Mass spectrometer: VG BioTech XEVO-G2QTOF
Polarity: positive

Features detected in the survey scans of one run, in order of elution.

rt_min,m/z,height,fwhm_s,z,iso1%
5.47,597.126,3.9e2,1,-,-
5.47,154.991,3.5e2,2,-,-
5.48,403.173,2.7e2,1,-,-
5.48,421.190,6.2e2,2,1,30
5.48,335.063,3.6e2,1,-,-
5.48,560.231,3.1e2,0,-,-
5.48,581.171,4.7e2,2,-,-
5.48,141.959,4.2e2,4,-,-
5.48,581.164,5.3e2,2,-,-
5.48,507.187,3.9e2,2,-,-
5.48,596.123,6.6e2,2,-,-
5.48,526.202,6.3e2,2,-,-
5.48,560.245,3.6e2,1,-,-
5.49,209.155,3.4e2,1,-,-
5.49,171.995,3.3e2,2,-,-
5.49,158.003,4.6e2,1,-,-
5.50,544.206,5.2e2,1,-,-
5.50,421.191,4.1e2,1,-,-
5.51,581.162,3.0e2,1,-,-
5.51,199.989,4.2e2,2,-,-
5.51,182.987,3.4e2,1,-,-
5.51,544.217,3.3e2,1,-,-
5.52,110.520,2.8e2,1,-,-
5.53,182.985,5.6e2,3,-,-
5.54,199.989,3.4e2,2,-,-
5.54,647.122,3.0e2,2,-,-
5.54,154.992,3.6e2,1,-,-
5.54,525.194,2.8e2,1,1,37
5.55,159.965,3.0e2,1,-,-
5.55,225.150,3.4e2,1,-,-
5.55,158.000,3.1e2,1,-,-
5.55,225.146,2.9e2,1,-,-
5.56,171.992,3.6e2,1,-,-
5.56,541.190,3.7e2,1,-,-
5.56,335.062,3.1e2,1,-,-
5.56,207.138,3.0e2,1,-,-
5.57,154.989,3.4e2,3,-,-
5.57,128.951,4.0e2,1,-,-
5.57,159.966,3.9e2,1,-,-
5.57,158.003,4.2e2,5,-,-
5.57,225.150,3.3e2,2,-,-
5.58,156.967,3.3e2,3,-,-
5.58,111.521,3.3e2,1,-,-
5.58,171.151,3.0e2,1,-,-
5.58,141.957,3.6e2,1,-,-
5.59,154.991,3.8e2,2,-,-
5.60,137.987,2.9e2,1,-,-
5.60,169.978,2.7e2,3,-,-
5.62,184.986,3.6e2,3,-,-
5.62,647.119,2.8e2,1,-,-
5.62,159.967,3.0e2,2,-,-
5.63,199.985,3.2e2,1,-,-
5.63,182.986,4.5e2,3,-,-
5.63,199.989,4.8e2,4,-,-
5.65,159.964,3.3e2,1,-,-
5.65,156.967,2.8e2,2,-,-
5.65,179.107,3.3e2,1,-,-
5.65,169.978,4.7e2,1,-,-
5.65,158.005,4.2e2,2,-,-
5.65,184.990,2.8e2,2,-,-
5.65,176.970,2.7e2,0,-,-
5.66,191.144,5.2e2,3,-,-
5.66,128.951,3.9e2,2,-,-
5.66,179.109,3.0e2,2,-,-
5.66,141.959,5.9e2,3,-,-
5.66,191.143,4.8e2,1,-,-
5.66,182.984,3.6e2,1,-,-
5.67,113.963,3.2e2,4,-,-
5.67,169.978,3.5e2,1,-,-
5.68,110.522,2.7e2,1,-,-
5.68,171.996,3.0e2,1,-,-
5.69,663.273,4.0e2,1,-,-
5.69,128.953,3.2e2,1,-,-
5.70,182.985,3.9e2,1,-,-
5.71,158.003,2.7e2,2,-,-
5.72,137.987,3.8e2,1,-,-
5.72,158.004,4.3e2,1,-,-
5.73,182.985,4.7e2,6,-,-
5.73,154.990,3.2e2,3,-,-
5.73,171.993,3.1e2,2,-,-
5.74,128.950,4.4e2,3,-,-
5.74,199.988,4.4e2,4,-,-
5.74,158.000,3.1e2,1,-,-
5.75,110.522,2.8e2,1,-,-
5.75,112.015,4.6e2,1,-,-
5.75,169.977,3.3e2,2,-,-
5.75,128.952,2.7e2,1,-,-
5.76,158.003,3.9e2,1,-,-
5.77,111.520,2.8e2,1,-,-
5.77,335.065,2.8e2,0,-,-
5.77,184.985,3.4e2,3,-,-
5.77,154.990,4.9e2,1,-,-
5.77,110.521,3.0e2,1,-,-
5.78,128.949,3.5e2,1,-,-
5.78,159.964,3.4e2,4,-,-
5.79,158.002,4.2e2,2,-,-
5.80,128.949,2.8e2,0,-,-
5.81,199.988,3.5e2,1,-,-
5.82,171.151,2.8e2,2,-,-
5.82,171.992,3.7e2,3,-,-
